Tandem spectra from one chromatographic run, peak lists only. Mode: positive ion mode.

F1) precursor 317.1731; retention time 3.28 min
299.156 47
298.152 45
297.151 52
283.183 50
263.164 57
253.151 59
247.098 51
246.146 44
246.075 45
236.762 44
233.154 45
177.090 46
170.073 47
167.027 54
151.067 46
149.061 86
135.135 48
133.062 92
113.060 51
108.054 52
107.048 100
105.068 61

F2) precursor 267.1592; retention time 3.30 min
267.157 100
250.111 12
249.153 16
249.111 7
248.009 16
247.080 11
237.056 16
234.124 19
233.115 11
231.146 16
226.090 21
222.162 15
210.113 13
209.116 14
205.082 18
192.078 25
143.107 16
125.092 23
125.056 25
125.016 16
113.064 24
109.069 25

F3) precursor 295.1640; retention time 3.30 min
295.165 100
279.189 23
277.180 30
277.154 26
259.152 22
259.103 27
251.048 21
249.077 21
243.192 21
231.179 27
223.075 21
220.107 23
219.173 23
211.132 26
189.128 22
151.818 29
142.093 30
139.111 20
139.053 30
133.068 21
107.050 31
98.065 38

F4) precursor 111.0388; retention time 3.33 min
101.052 77
100.032 32
99.867 49
99.131 20
99.012 56
98.914 30
97.028 100
96.010 77
79.920 37

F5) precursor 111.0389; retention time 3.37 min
108.536 40
107.518 51
99.531 66
99.010 51
98.514 100
90.523 39
87.007 59

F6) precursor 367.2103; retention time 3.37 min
367.209 100
365.203 62
357.108 30
349.244 31
349.198 50
305.175 30
291.177 34
269.049 37
251.119 30
236.062 33
235.116 36
223.090 29
203.141 33
199.132 31
168.067 37
153.070 36
139.064 28
125.138 37
125.096 29
123.081 36
97.062 33
89.023 41

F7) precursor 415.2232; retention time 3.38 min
377.288 15
365.200 15
340.208 15
317.203 14
292.039 16
258.067 19
253.141 15
253.024 15
234.080 29
233.078 100
228.022 16
221.161 19
215.061 16
211.074 17
205.125 23
195.138 14
191.071 15
183.148 16
181.050 18
178.050 16
177.089 16
125.058 15

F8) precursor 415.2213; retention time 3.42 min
395.224 9
341.247 10
335.113 11
315.199 12
299.155 12
291.092 10
271.085 11
238.942 11
235.135 11
233.078 100
228.070 12
216.995 11
214.106 12
209.114 14
205.129 17
202.085 10
181.063 12
181.042 9
152.044 11
151.039 10
142.096 10
119.050 9

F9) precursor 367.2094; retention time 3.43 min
367.205 100
365.191 23
349.188 11
347.222 11
309.172 13
293.172 10
287.144 10
279.010 14
269.134 10
266.142 13
251.125 26
233.115 10
227.159 14
208.101 10
173.080 12
165.124 11
163.107 9
158.081 11
137.058 10
127.076 10
123.112 9
94.071 13

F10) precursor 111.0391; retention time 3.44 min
111.038 95
99.008 100
96.011 81
88.023 88

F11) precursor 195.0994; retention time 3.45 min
159.077 65
153.129 41
153.092 89
152.078 89
141.045 100
135.040 62
131.001 100
105.034 64
97.066 89

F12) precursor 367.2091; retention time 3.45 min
367.209 100
365.193 20
351.055 13
349.195 24
346.097 12
334.127 12
309.166 19
274.160 13
269.140 11
268.124 12
251.128 38
237.148 14
211.100 12
209.115 11
181.085 11
167.107 13
161.097 11
159.080 23
140.072 15
119.086 13
101.058 11
95.045 13

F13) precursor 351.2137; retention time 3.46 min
351.214 100
335.142 10
333.292 13
317.185 13
317.086 15
294.989 13
293.267 11
263.121 13
257.107 11
241.159 12
233.112 10
227.165 10
179.092 11
172.109 16
171.116 12
167.069 10
161.132 11
157.105 12
131.089 13
117.088 13
109.030 13
85.062 15

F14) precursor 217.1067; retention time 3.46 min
217.103 100
207.070 41
199.134 31
198.143 49
193.038 55
183.110 33
180.136 24
174.083 52
173.084 65
165.085 52
155.071 41
142.062 52
131.071 57
101.056 43
97.101 59
95.043 39
84.959 33

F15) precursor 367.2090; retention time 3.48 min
367.210 100
349.199 58
321.124 27
309.186 30
303.188 28
293.142 27
286.125 34
267.100 26
265.134 50
252.129 78
251.125 84
249.156 26
249.093 26
221.120 32
201.058 26
199.076 30
195.129 30
181.095 26
164.119 30
153.094 30
129.094 35
111.080 28

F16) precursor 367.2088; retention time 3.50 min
367.211 100
365.191 27
365.141 27
363.102 18
321.134 16
293.128 14
291.157 17
265.147 16
261.155 15
252.961 15
252.161 15
252.133 16
251.126 29
239.126 14
232.160 17
210.087 14
163.109 14
161.105 16
141.092 15
138.060 14
110.101 16
101.056 17

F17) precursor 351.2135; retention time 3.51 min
351.214 100
341.655 29
333.136 21
331.017 18
315.175 22
312.157 19
309.185 17
297.151 28
293.145 17
286.108 27
277.104 17
257.113 22
235.099 32
233.057 18
218.115 20
208.841 26
147.100 19
123.116 17
111.078 18
110.037 17
106.847 22
99.078 17

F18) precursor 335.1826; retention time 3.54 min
335.183 100
333.161 39
319.157 25
315.152 34
306.130 25
301.180 31
299.162 25
297.181 37
292.158 37
291.180 35
279.179 31
245.233 28
219.094 29
197.081 30
195.126 32
187.072 34
177.089 35
171.010 25
167.071 36
155.068 34
150.062 33
137.060 35

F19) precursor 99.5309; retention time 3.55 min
88.021 100
80.992 39

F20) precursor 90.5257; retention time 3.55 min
89.018 60
79.016 100

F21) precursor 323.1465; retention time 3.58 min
323.147 100
307.191 30
295.218 30
293.076 19
287.090 24
284.332 25
275.165 16
270.094 26
256.027 24
247.176 26
245.043 19
242.108 36
237.065 29
223.129 23
209.080 30
191.170 19
179.108 36
165.937 18
145.068 26
143.107 30
135.082 27
95.088 32

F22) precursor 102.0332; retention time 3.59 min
100.030 47
97.027 52
88.023 100
79.020 53

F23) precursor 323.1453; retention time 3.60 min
323.150 100
321.120 22
307.200 26
307.165 22
299.111 44
289.182 23
287.225 23
287.171 19
274.239 31
265.070 17
237.028 28
212.097 26
191.137 21
185.130 23
182.054 33
168.108 36
165.093 27
161.016 18
157.083 32
139.083 43
120.905 32
111.044 31

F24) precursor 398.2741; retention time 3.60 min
398.271 100
379.206 21
378.014 21
367.902 19
348.186 20
345.202 22
337.212 21
317.139 31
299.272 22
272.989 20
259.119 21
183.102 22
175.110 24
173.115 27
167.068 23
151.043 22
133.086 34
111.078 24
105.070 19
103.074 53
99.045 29
87.046 27

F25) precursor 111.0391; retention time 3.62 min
100.881 17
99.012 100
97.031 70
88.021 72
79.018 73

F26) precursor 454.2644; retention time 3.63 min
454.266 100
452.275 45
437.241 38
426.960 33
419.258 27
419.207 31
393.211 31
376.887 26
331.114 26
305.164 38
272.067 26
261.137 45
245.138 29
236.087 29
217.103 25
211.071 34
201.083 26
175.066 31
173.079 77
155.069 25
143.107 30
111.042 26

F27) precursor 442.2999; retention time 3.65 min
386.144 79
385.160 84
371.181 87
368.250 79
357.153 76
349.196 96
237.148 91
237.117 87
225.081 83
209.051 81
206.118 81
181.054 79
177.123 87
173.046 97
151.075 100
133.093 77
113.060 79
111.076 90
103.073 80
99.044 84
98.983 83
93.073 84

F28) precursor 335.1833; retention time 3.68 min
326.651 71
319.224 63
318.177 63
317.111 65
316.216 76
315.153 77
307.050 70
301.236 63
300.153 62
295.115 72
295.071 71
281.190 71
263.083 82
259.160 62
206.053 73
178.067 68
158.109 75
151.099 71
145.092 100
135.054 61
133.054 58
87.052 82

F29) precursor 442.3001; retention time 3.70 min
442.298 100
409.290 14
400.112 12
391.255 12
387.223 12
333.201 16
275.172 12
249.159 16
231.077 12
224.077 14
217.139 12
209.074 12
202.057 12
191.069 12
183.072 13
183.051 17
175.118 12
159.117 12
147.102 26
142.095 13
133.087 12
103.076 19

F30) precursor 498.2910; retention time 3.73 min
498.298 71
496.235 42
481.254 100
435.235 44
349.173 39
327.252 41
317.203 42
314.197 42
267.116 45
251.055 46
249.124 49
242.130 48
199.095 45
185.095 40
173.079 69
168.139 45
156.072 40
155.067 81
151.040 42
147.053 47
138.063 45
123.041 46

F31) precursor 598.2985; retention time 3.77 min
598.297 100
596.376 13
596.318 12
595.360 13
585.239 16
531.208 14
511.068 17
451.932 13
359.139 13
341.967 14
335.142 17
262.055 12
251.017 17
249.149 15
231.122 18
193.121 16
191.082 17
184.076 61
183.099 13
137.058 13
125.098 13
121.067 13

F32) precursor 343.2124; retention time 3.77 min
327.185 48
325.147 91
309.214 54
309.182 55
301.091 50
291.228 47
291.194 53
291.160 50
273.177 73
267.230 50
265.112 50
265.076 55
265.040 55
253.037 61
229.077 55
181.047 53
165.093 47
163.075 98
149.065 51
127.080 65
123.080 76
99.044 100

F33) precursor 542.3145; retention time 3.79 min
542.315 100
525.289 25
522.365 27
502.431 24
458.140 25
450.428 27
348.980 26
333.245 22
261.126 25
257.155 27
251.105 30
229.192 23
228.133 36
209.146 25
183.086 27
175.108 27
175.068 22
173.083 49
151.074 28
137.062 31
123.041 22
88.051 25

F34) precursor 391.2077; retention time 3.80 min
391.211 100
376.173 26
359.215 32
356.214 23
353.133 48
331.226 28
311.226 27
311.125 23
286.935 25
261.091 24
245.130 23
233.090 25
227.126 25
203.076 31
195.143 31
193.047 30
169.094 41
159.117 32
149.126 29
149.020 25
125.091 25
89.042 24

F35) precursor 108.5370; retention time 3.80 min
105.531 50
98.513 100
98.014 41
89.504 44

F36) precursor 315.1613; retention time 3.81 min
290.089 41
283.079 48
281.206 43
280.204 48
279.190 43
261.160 46
253.141 47
219.147 55
217.077 46
217.039 45
213.176 47
212.912 66
202.108 56
193.118 47
190.125 51
167.073 40
152.115 68
149.058 100
143.095 43
133.061 60
109.065 49
107.050 77

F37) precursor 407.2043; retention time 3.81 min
407.206 100
405.223 32
391.235 25
391.195 20
390.209 25
345.197 22
325.241 31
323.036 19
309.217 21
298.132 24
289.118 23
265.138 20
251.125 21
245.140 41
227.129 22
209.077 19
207.104 21
204.097 25
192.081 21
167.071 20
143.107 25
101.060 20

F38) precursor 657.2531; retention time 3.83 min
655.396 13
622.310 12
580.104 12
548.123 13
517.615 14
411.146 12
397.226 12
343.101 19
325.089 22
297.161 12
291.113 12
244.129 12
234.108 12
233.078 12
211.025 12
184.075 14
181.111 16
181.051 100
170.953 16
157.068 15
133.070 16
131.053 13

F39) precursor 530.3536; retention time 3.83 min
530.349 100
519.008 21
475.284 21
462.307 19
446.232 22
437.207 25
330.131 24
321.138 21
303.084 24
291.198 22
267.155 26
264.174 27
249.156 22
241.184 20
235.156 20
233.078 19
223.093 20
221.082 20
147.099 19
139.076 21
129.092 23
123.076 28

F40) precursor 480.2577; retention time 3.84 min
478.061 52
463.209 56
461.239 54
447.236 47
411.199 50
371.086 47
305.161 57
295.095 50
283.166 98
253.106 52
241.113 60
227.129 100
221.162 58
218.159 53
215.040 59
203.073 50
189.116 50
175.105 51
125.092 57
109.999 49
107.048 55
89.061 63

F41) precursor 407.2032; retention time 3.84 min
407.207 100
395.133 40
373.245 40
365.246 42
319.189 37
317.206 40
297.716 39
294.985 51
293.209 38
276.145 39
257.148 41
235.128 38
233.078 40
229.071 54
217.889 49
173.104 49
173.057 38
129.058 41
125.097 92
119.082 48
119.050 51
104.078 38

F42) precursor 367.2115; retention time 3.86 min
365.280 67
365.132 83
348.242 58
348.112 84
347.181 61
297.792 61
267.160 64
225.105 68
215.201 58
205.129 58
201.041 64
195.099 57
191.068 100
183.099 73
181.082 54
151.096 78
147.082 59
131.087 57
107.084 84
101.022 56
99.040 58
96.087 66

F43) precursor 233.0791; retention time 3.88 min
233.081 100
217.107 47
217.051 27
215.945 33
215.125 46
211.010 42
201.095 33
197.117 41
195.143 33
191.110 31
180.072 47
175.877 4
173.083 33
170.085 32
150.072 15
138.098 34
137.097 38
134.111 15
133.100 41
123.074 17
108.087 40

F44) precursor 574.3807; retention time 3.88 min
574.379 100
571.294 32
553.760 32
526.070 36
518.270 37
517.542 36
428.160 32
416.723 30
411.194 35
386.249 30
386.194 36
297.116 29
289.078 29
257.196 40
253.188 38
231.140 49
227.189 32
217.080 29
209.077 38
117.090 30
103.078 62
98.073 36

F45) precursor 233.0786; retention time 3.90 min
233.075 49
218.103 34
217.108 100
216.128 55
215.132 21
211.149 68
210.099 62
201.095 63
197.114 49
189.106 42
187.094 14
174.133 43
173.083 59
165.195 40
155.103 42
152.080 45
123.079 41
108.089 36
105.070 58

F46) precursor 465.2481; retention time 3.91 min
447.228 64
429.204 98
428.267 60
413.216 100
361.177 74
309.161 66
307.234 67
289.230 60
245.137 60
241.144 65
239.080 61
232.132 65
227.138 83
226.141 69
207.173 65
192.950 71
184.995 62
176.085 79
167.077 74
135.117 62
133.066 61
123.123 63

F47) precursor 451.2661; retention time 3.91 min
451.265 97
449.241 100
448.852 50
433.256 64
431.225 88
419.243 61
417.231 55
416.289 57
415.235 83
336.132 53
323.179 47
307.147 47
293.148 72
287.144 47
245.146 83
233.081 48
226.120 50
195.099 49
183.062 48
159.072 47
149.055 53
139.109 59

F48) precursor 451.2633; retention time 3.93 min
449.292 47
449.259 100
449.226 85
434.228 55
417.245 61
393.042 51
367.213 50
337.168 54
335.198 45
325.105 46
294.180 46
277.184 64
276.906 50
263.131 49
240.237 51
209.106 51
183.105 45
179.071 50
175.137 50
127.076 45
124.086 60
85.989 56

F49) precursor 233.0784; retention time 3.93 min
233.077 100
221.105 4
218.156 4
218.109 16
217.142 24
217.106 12
215.169 21
202.074 20
200.129 7
191.927 14
188.088 30
184.099 26
173.078 26
169.128 25
155.069 7
136.918 20
135.140 7
130.930 20
129.072 22
126.897 16
111.046 22

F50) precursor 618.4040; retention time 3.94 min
616.334 76
600.262 84
597.319 79
565.295 75
512.242 78
462.188 76
433.098 78
426.274 90
383.659 82
365.143 79
337.103 91
317.182 84
195.138 78
177.052 84
173.078 100
167.066 87
151.106 76
147.103 88
137.060 99
129.101 97
103.091 85
103.075 93

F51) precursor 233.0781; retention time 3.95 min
233.079 100
229.095 19
220.187 12
220.104 57
217.112 84
199.092 41
173.080 39
155.069 48
113.121 47

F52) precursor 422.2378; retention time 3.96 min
406.242 49
404.070 42
403.212 42
395.133 45
387.207 60
385.252 69
369.186 61
362.129 59
322.022 53
243.164 65
239.093 59
231.123 66
229.144 38
227.126 59
213.110 100
209.088 42
171.140 39
144.076 47
135.119 38
129.119 41
125.060 42
123.041 41

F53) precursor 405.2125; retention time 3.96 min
389.142 49
387.197 100
386.219 53
385.222 57
370.228 57
355.251 43
351.119 45
301.156 56
247.108 55
245.141 43
235.006 50
231.122 99
227.131 46
221.164 56
217.103 46
199.095 74
195.104 47
171.106 61
167.102 50
163.112 47
99.046 44
98.103 47

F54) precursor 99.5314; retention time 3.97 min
97.025 100
97.005 74
87.002 93
80.988 73

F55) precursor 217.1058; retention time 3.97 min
206.101 85
199.098 55
183.097 59
181.066 76
177.952 76
177.055 100
173.083 76
156.073 38
142.095 74
129.056 24
126.103 77

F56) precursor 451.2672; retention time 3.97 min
451.261 100
431.285 38
431.253 38
431.216 39
369.250 55
336.191 45
314.990 38
288.163 51
285.147 64
278.164 41
251.096 51
249.143 37
243.025 36
190.122 54
188.118 62
175.081 40
171.098 41
155.106 42
139.050 56
135.080 38
133.105 38
121.040 40

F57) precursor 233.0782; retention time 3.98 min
233.079 100
227.058 31
223.242 11
223.099 19
221.108 11
217.142 51
217.108 65
215.210 44
205.106 39
133.966 33
119.082 45
97.064 39

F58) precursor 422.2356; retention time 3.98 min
408.326 57
389.201 54
387.202 82
385.659 60
385.224 62
327.669 61
319.132 60
251.171 61
249.143 66
245.137 59
243.124 87
239.151 51
231.123 100
227.127 60
221.085 60
217.110 56
215.177 54
213.111 81
210.081 60
183.099 53
179.073 61
143.067 68

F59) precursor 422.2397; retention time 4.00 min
419.109 38
403.263 73
388.205 33
387.200 82
386.225 63
385.221 44
378.092 36
369.200 37
329.186 34
267.132 34
245.143 41
231.119 37
228.143 32
227.128 39
213.111 100
167.107 32
133.029 39
125.060 42
121.067 38
117.097 32
106.145 32
105.070 43

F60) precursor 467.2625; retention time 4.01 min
467.266 100
465.250 82
385.215 32
376.250 30
363.186 31
301.125 33
261.139 40
245.137 29
241.101 29
240.080 29
227.126 31
226.171 31
213.100 29
195.113 36
193.087 43
188.101 42
159.122 29
150.069 40
139.078 36
131.087 38
109.107 33
97.105 28

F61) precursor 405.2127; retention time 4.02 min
399.035 38
387.203 66
373.222 80
369.189 53
359.098 37
355.215 41
340.132 39
282.134 44
270.113 40
245.140 71
227.125 38
217.112 59
211.103 38
210.119 47
199.098 100
181.047 42
175.100 46
168.098 38
161.093 46
157.082 38
153.058 41
127.036 44

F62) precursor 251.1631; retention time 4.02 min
251.161 100
235.043 21
209.040 46
195.124 34
123.079 29
109.065 23
108.089 37
99.018 28
90.879 20

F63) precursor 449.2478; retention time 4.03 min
449.242 100
447.241 54
433.266 41
415.224 50
413.247 63
395.295 36
297.103 34
291.174 32
263.883 45
261.140 32
245.118 35
233.081 43
227.124 49
215.126 38
213.123 36
176.941 34
168.041 40
167.073 34
165.100 39
159.120 34
145.114 34
121.065 40

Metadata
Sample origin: Homo sapiens
MS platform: maXis
Method: C18 reverse phase, ESI positive, maXis
Clinical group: healthy
Extract: ethanol-water (1:1)
Material: skin swab
Study: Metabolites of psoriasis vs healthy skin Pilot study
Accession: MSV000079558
